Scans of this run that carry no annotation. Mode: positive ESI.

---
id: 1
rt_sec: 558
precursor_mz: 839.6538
x: [184.071,125.002,219.173,780.565,579.534,517.395,735.362,278.176,338.103,339.283,839.644,461.400,152.987,157.113,185.074,837.678,659.495,782.027,438.785,599.476,782.556,146.984,286.782,359.171,452.304,607.553,826.260,836.605,207.992,239.120,378.188,387.197,222.083,778.671,653.531,661.661]
relInt: [1000,112,83,76,65,63,63,60,59,59,59,58,56,56,56,56,53,53,51,51,51,50,50,50,50,50,50,50,49,49,49,49,48,48,47,47]

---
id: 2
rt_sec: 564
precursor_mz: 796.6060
x: [184.073,219.175,655.564,185.082,656.577,794.600,441.310,341.310,510.576,260.167,796.607,415.358,186.062,132.103,461.354,180.813,207.995,322.121,607.574,285.240,442.312,605.494,186.084,340.352,365.342,511.562,606.566,735.564,287.251,389.310,441.355,500.380,395.239,590.585,210.246,358.359]
relInt: [1000,332,161,146,129,116,114,105,105,100,99,89,84,83,83,81,81,80,78,77,77,77,76,74,74,74,74,74,73,73,73,73,72,72,70,70]

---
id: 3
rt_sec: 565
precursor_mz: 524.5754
x: [524.580,283.266,264.262,506.572,522.349,269.311,254.292,327.102,387.070,109.100,98.074,282.318,283.306,279.262,340.370,402.216,493.375,209.080,255.228,273.289,268.298,272.293,286.322,507.561,266.282,223.122,276.138,271.287,415.763,260.158,479.278,177.172,423.381,308.295,447.406,471.412]
relInt: [1000,242,160,158,144,132,130,120,120,118,114,114,114,112,112,110,110,106,106,106,104,104,104,102,100,96,96,94,94,92,88,84,84,80,80,78]

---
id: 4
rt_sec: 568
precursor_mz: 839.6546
x: [184.073,185.081,780.578,776.595,252.138,496.566,639.530,837.647,514.961,418.323,414.304,808.597,339.296,167.096,219.160,579.454,839.655,337.285,504.415,505.384,536.412,422.251,776.500,836.625,692.485,783.645,186.081,241.088,511.560,654.532,835.616,220.950,441.281,473.424,588.397,633.463]
relInt: [1000,136,126,121,106,103,103,98,95,93,88,88,87,85,85,85,82,80,80,80,78,77,77,77,75,75,74,74,74,74,74,72,72,72,72,70]

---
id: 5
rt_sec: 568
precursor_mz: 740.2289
x: [699.204,701.206,700.210,702.207,184.070,186.073,537.531,701.298,325.991,185.082,451.091,204.052,345.142,131.065,449.113,473.337,538.587,361.272,266.168,703.212,330.395,375.302,718.198,104.104,173.136,314.160,330.334,486.457,143.104,292.295,498.553,546.987,367.042,185.103,322.077,351.143]
relInt: [1000,557,331,294,255,151,127,99,92,85,83,82,80,78,77,77,77,75,72,72,70,70,70,68,68,67,67,67,63,63,63,63,61,60,60,60]

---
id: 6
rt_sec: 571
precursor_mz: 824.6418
x: [184.072,822.644,455.307,687.628,824.650,208.001,375.319,268.773,373.154,346.215,347.350,642.603,403.310,331.927,380.943,538.561,358.272,483.552,632.580,222.016,283.269,300.199,313.183,345.243,643.584,443.337,185.088,204.084,510.553,392.076,496.369,164.007,392.332,441.298,509.308,822.547]
relInt: [1000,141,117,107,105,88,88,86,84,83,83,76,75,74,74,74,71,71,71,70,70,70,70,69,69,66,64,64,64,62,62,61,61,61,61,61]

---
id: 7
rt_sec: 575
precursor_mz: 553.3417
x: [497.282,498.284,282.315,185.128,441.221,254.285,268.291,416.230,499.273,510.566,498.328,398.411,454.345,492.549,283.312,184.067,263.255,440.375,535.547,516.471,125.134,147.127,165.165,226.254,277.217,286.356,295.154,415.323,551.619,133.117,109.104,216.925,412.414,551.570,155.003,264.271]
relInt: [1000,360,306,258,240,197,194,179,177,175,153,151,146,146,142,140,138,135,135,129,127,127,127,127,127,127,127,127,127,124,122,122,122,122,120,120]

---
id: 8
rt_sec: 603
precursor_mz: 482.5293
x: [482.535,254.281,444.351,283.254,260.159,101.055,246.155,98.072,146.027,249.240,153.160,174.059,231.175,293.156,70.036,373.334,240.266,182.195,198.178,308.281,133.106,349.236,441.296,118.089,191.112,343.127,448.433,466.367,230.239,395.832,162.133,255.302,321.329,346.108,162.993,447.414]
relInt: [1000,357,331,315,286,263,250,247,230,211,208,208,205,205,198,195,192,185,185,185,182,179,179,172,169,169,169,169,166,166,159,159,159,159,156,156]

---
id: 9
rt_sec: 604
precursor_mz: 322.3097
x: [322.309,291.701,294.143,203.144,215.171,244.153,109.106,134.875,177.121,164.942,258.081,237.105,222.223,147.085,119.091,196.093,250.115,304.224,125.095,320.168,181.088,133.000,266.249,107.089,138.098,176.146,264.223,281.145,308.098,267.301]
relInt: [1000,94,94,87,78,78,75,70,69,67,67,65,63,62,60,60,60,59,58,57,54,52,51,49,48,46,44,43,32,31]

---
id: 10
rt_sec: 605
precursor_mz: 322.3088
x: [322.309,123.115,51.966,142.123,209.074,226.121,149.020,134.100,221.136,320.306,152.113,158.096,199.090,163.104,105.068,320.267,97.047,264.131,293.295,126.037,303.122,100.018,224.099,305.209,166.120,257.108,273.340,282.312,308.140]
relInt: [1000,109,102,102,101,101,99,95,95,90,89,87,85,83,80,73,72,68,68,66,66,65,61,60,58,58,49,49,41]

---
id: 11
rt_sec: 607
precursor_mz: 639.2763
x: [279.113,335.173,223.053,215.139,147.115,395.060,639.273,272.208,280.110,147.017,243.177,264.265,118.965,271.202,422.367,495.443,274.186,527.154,297.124,213.163,538.584,189.160,158.885,187.129,193.050,279.166,216.127,268.147,480.466,157.063,357.129,161.138,177.086,216.152,521.473,636.515]
relInt: [1000,334,206,168,166,162,141,133,121,115,109,104,101,97,94,91,88,86,81,79,78,73,72,72,72,72,71,70,70,69,69,67,66,66,66,66]

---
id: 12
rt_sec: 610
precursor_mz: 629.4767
x: [629.474,317.208,259.284,122.104,113.138,257.214,123.122,419.298,627.557,220.113,277.220,373.239,127.150,375.259,545.350,282.331,289.195,488.088,140.141,478.448,242.131,351.238,592.502,155.112,335.256,435.314,511.586,523.593,173.137,187.146,311.245,585.443,613.608,262.221,376.257,270.186]
relInt: [1000,130,112,102,92,87,83,83,81,75,75,74,71,71,71,70,70,70,69,69,68,66,65,64,64,64,64,64,63,61,61,60,60,59,59,58]

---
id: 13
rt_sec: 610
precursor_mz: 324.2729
x: [324.273,322.353,111.088,266.189,191.157,284.107,124.117,276.192,95.089,117.070,124.086,112.024,202.084,240.895,238.166,322.309,286.319,177.165,264.130,214.112,122.104,186.220,148.113,193.116,281.303,161.083,179.189,182.104,263.140,268.901,293.133,99.017,172.881,189.840,292.290,90.960]
relInt: [1000,167,149,149,143,136,134,134,132,132,132,130,130,128,125,125,121,119,113,110,108,108,106,104,102,100,100,93,89,84,84,76,76,69,69,67]

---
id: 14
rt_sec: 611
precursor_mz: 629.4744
x: [629.476,317.210,373.229,510.566,301.133,200.071,288.198,337.067,299.270,171.121,166.072,494.316,626.344,265.135,627.507,149.137,372.336,261.230,265.248,120.966,154.110,208.139,217.121,175.169,293.200,178.131,236.206,271.226,314.274,337.271,98.920,172.021,339.304,626.574,118.089,153.083]
relInt: [1000,158,158,131,99,92,92,88,86,85,84,84,84,82,81,79,79,78,78,77,75,75,73,71,71,68,68,68,68,68,67,67,67,67,66,64]

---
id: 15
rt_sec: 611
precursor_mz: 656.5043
x: [225.074,260.163,243.093,355.208,455.396,189.055,261.168,264.127,264.272,544.398,207.062,421.413,197.084,184.879,151.080,538.699,558.166,209.123,216.977,120.964,208.073,300.188,327.350,457.413,179.067,244.138,396.415,105.066,333.202,351.241,299.173,317.207,164.009,259.124,283.108,314.232]
relInt: [1000,249,198,140,140,126,124,124,118,88,82,82,79,76,73,73,72,70,70,69,69,69,69,69,66,66,66,65,64,63,62,62,60,60,60,60]

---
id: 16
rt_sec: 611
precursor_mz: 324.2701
x: [324.272,165.159,268.294,112.019,160.107,186.219,244.160,198.046,228.174,179.069,270.107,270.130,99.025,112.112,121.100,135.115,264.104,186.173,241.132,116.054,282.323,307.300,120.085,159.113,225.128,209.109,211.164,322.381,165.019,322.324,230.139,268.167]
relInt: [1000,111,110,106,100,98,97,95,95,87,86,86,84,84,81,81,79,77,77,74,74,73,71,71,69,66,66,65,61,60,52,50]

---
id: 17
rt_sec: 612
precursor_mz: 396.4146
x: [396.419,214.214,200.202,394.335,144.139,109.103,394.348,215.214,251.223,270.292,170.092,172.164,191.067,199.997,352.365,377.372,231.143,336.175,157.099,158.148,194.099,243.281,114.092,168.140,354.367,259.122,137.092,229.237,195.169,102.090,175.013,210.101,214.177,270.271,355.169,130.115]
relInt: [1000,179,135,133,128,109,109,94,80,79,75,74,70,67,67,67,65,64,63,63,63,58,57,57,57,56,55,55,53,52,51,51,51,51,51,49]

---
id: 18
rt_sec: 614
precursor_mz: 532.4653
x: [532.469,264.313,530.873,262.247,145.022,135.061,147.001,260.164,230.868,161.145,436.124,327.914,207.041,489.592,212.268,382.137,421.369,497.421,328.227,516.551,149.044,284.270,411.375,475.319,120.964,124.088,165.087,95.083,113.101,248.198,279.118,490.415,333.270,514.482,529.531,270.279]
relInt: [1000,132,128,113,111,105,101,98,97,95,92,91,89,88,86,86,86,86,83,83,80,80,80,80,79,79,79,76,74,74,74,74,71,71,70,68]

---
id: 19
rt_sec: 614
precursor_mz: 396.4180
x: [396.420,144.139,394.328,256.261,214.216,200.204,172.173,187.164,379.313,111.116,247.141,95.080,102.106,193.111,223.091,149.008,214.186,337.175,198.220,354.361,170.180,184.074,341.352,229.222,258.931,228.236,270.279,146.019,198.188,228.218,271.283,284.302,324.313,174.081,183.856,280.295]
relInt: [1000,259,214,201,177,159,130,128,126,124,116,112,112,109,109,105,105,105,103,103,100,100,98,96,96,93,93,91,89,89,89,89,89,88,88,86]

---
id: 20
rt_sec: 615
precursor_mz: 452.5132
x: [452.513,351.366,172.125,106.038,109.102,289.294,211.980,351.038,366.682,155.093,195.058,200.070,235.201,410.456,360.338,433.392,400.199,450.398,107.082,124.032,119.002,135.077,339.130,242.280,401.429,123.120,138.907,432.337,450.271,135.112,153.127,163.151,189.017,312.323,315.206,324.341]
relInt: [1000,155,143,141,141,139,117,115,115,113,113,113,113,109,107,107,105,105,103,103,101,99,99,97,97,95,91,91,91,89,89,89,87,87,87,87]

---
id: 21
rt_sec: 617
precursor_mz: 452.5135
x: [452.519,395.382,419.409,179.100,244.184,450.437,367.342,410.425,97.102,365.326,392.862,350.283,199.116,450.507,387.357,121.989,93.066,123.082,396.392,362.327,261.287,450.403,151.146,194.160,139.092,157.098,222.762,190.908,256.821,148.996,285.178,435.411,450.778,113.133,216.927,243.284]
relInt: [1000,141,111,106,96,93,91,91,88,87,85,82,81,79,78,76,75,75,75,73,72,72,70,69,67,66,66,63,63,61,61,61,61,60,60,60]

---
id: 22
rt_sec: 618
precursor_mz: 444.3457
x: [174.054,412.322,442.347,413.323,188.069,176.062,135.083,383.436,441.501,175.059,206.181,244.296,155.109,105.072,135.020,404.327,171.071,303.244,165.081,207.213,316.936,427.414,208.184,245.183,317.354,281.231,215.066,385.225,109.101,202.072,97.104,216.111,217.138,297.161,442.529,156.078]
relInt: [1000,523,519,309,163,150,137,128,120,114,111,107,106,104,98,98,96,96,94,93,93,93,89,89,89,88,86,86,85,85,83,83,80,80,80,78]

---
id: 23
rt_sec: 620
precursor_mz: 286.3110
x: [175.063,146.060,188.070,261.070,168.079,128.048,214.090,199.094,176.065,186.052,115.057,147.069,226.101,174.056,216.091,148.066,200.062,104.052,161.017,188.099,227.080,94.015,121.948,160.087,230.046,131.069,148.980,192.059,212.072,229.103,133.048,246.124,105.046,164.106,186.087,244.157]
relInt: [1000,197,128,86,83,82,79,78,77,77,74,73,72,70,70,69,69,68,68,68,68,65,65,64,64,63,63,63,63,62,60,60,59,59,59,59]

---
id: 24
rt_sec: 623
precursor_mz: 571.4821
x: [181.050,336.362,162.052,199.057,529.452,458.394,133.085,416.355,124.089,463.300,150.166,182.052,569.497,97.067,337.369,568.401,270.190,569.431,153.055,163.056,568.578,147.115,95.087,523.405,568.646,147.137,221.149,282.290,412.318,133.820,317.985,568.499,156.136,300.284,269.807,109.064]
relInt: [1000,448,428,347,308,303,291,274,264,223,213,210,188,183,183,183,181,178,174,174,171,169,161,161,156,152,149,149,147,144,144,144,142,142,139,137]

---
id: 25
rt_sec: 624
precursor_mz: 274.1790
x: [274.180,175.061,148.084,147.072,176.070,231.129,107.051,149.069,235.141,191.049,175.092,137.116,139.114,197.105,124.090,218.120,146.058,272.205,248.964,191.128,160.047,200.068,162.080,173.068,192.083,216.152,272.149,166.118,172.083,229.124,188.062,189.075,232.148,97.096,258.190,168.063]
relInt: [1000,739,386,207,203,175,164,155,149,147,144,140,140,138,134,131,129,129,127,123,121,119,114,114,110,110,110,108,103,101,99,97,97,95,93,91]

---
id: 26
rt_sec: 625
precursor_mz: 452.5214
x: [452.520,228.266,432.448,357.355,340.320,410.443,149.094,151.152,275.116,292.307,333.239,223.114,257.294,221.152,112.112,354.865,254.017,127.114,123.094,134.018,388.288,434.762,198.162,275.192,317.206,434.352,97.059,420.385,153.093,176.066,324.165,351.369,399.364,423.394,450.353,289.283]
relInt: [1000,111,101,87,82,77,74,73,73,73,73,72,72,71,70,70,67,66,65,65,65,65,63,62,62,62,61,61,60,59,59,59,59,59,59,56]

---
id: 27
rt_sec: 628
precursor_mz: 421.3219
x: [421.321,97.098,119.004,119.058,214.978,385.291,397.109,223.166,331.216,255.142,321.278,419.380,107.080,211.093,236.120,321.253,122.110,142.121,216.924,419.259,321.161,162.090,253.104,97.006,244.927,181.082,287.118,351.288,123.911,112.021,208.098,185.154,347.139,151.141,173.094,373.272]
relInt: [1000,207,168,165,158,156,156,148,146,143,138,136,133,133,133,131,126,126,126,126,123,121,121,119,119,116,116,116,114,111,106,104,104,101,101,101]

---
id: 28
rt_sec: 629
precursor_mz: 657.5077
x: [657.503,655.469,655.618,339.293,321.236,655.502,141.124,319.221,329.172,374.232,118.087,139.144,526.427,601.513,163.096,282.279,389.277,608.475,215.098,186.062,203.060,539.593,95.083,124.095,246.220,619.122,367.266,475.199,127.109,145.101,279.225,97.078,132.986,342.264,365.368,445.431]
relInt: [1000,228,196,177,175,145,143,141,135,129,124,124,124,124,122,120,118,118,116,114,112,112,110,110,110,110,108,108,106,106,106,103,103,103,103,103]

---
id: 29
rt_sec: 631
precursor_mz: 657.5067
x: [657.508,377.269,147.124,602.515,628.322,139.095,137.128,264.264,337.284,527.556,245.227,456.440,327.249,394.196,482.481,341.302,260.155,289.272,133.099,307.137,319.242,601.553,603.544,642.502,288.242,339.286,375.245,467.415,502.414,120.966,151.149,378.340,597.941,655.503,384.290,615.419]
relInt: [1000,156,149,142,137,115,111,111,106,106,104,101,99,97,97,95,94,94,92,92,92,92,92,92,90,90,90,90,90,89,89,89,89,89,87,87]

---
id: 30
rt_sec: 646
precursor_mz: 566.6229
x: [282.312,564.610,282.274,330.187,566.626,510.564,300.288,151.148,492.558,254.248,260.797,283.321,177.108,240.275,49.005,457.333,203.170,268.292,330.237,138.098,149.025,310.284,323.324,194.113,353.185,371.267,382.422,284.299,442.442,267.272,545.851,241.271,255.057,270.272,408.913,286.180]
relInt: [1000,633,222,184,183,148,140,125,119,116,114,113,111,111,109,107,106,106,106,104,104,104,104,102,102,102,102,101,101,99,99,97,97,97,97,96]

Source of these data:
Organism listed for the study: Pseudomonas aeruginosa group
Acquired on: maXis
Setting: pH 5
Health: cystic fibrosis
Material: sputum culture in artificial CF medium
Title: WinCF pH Experiments
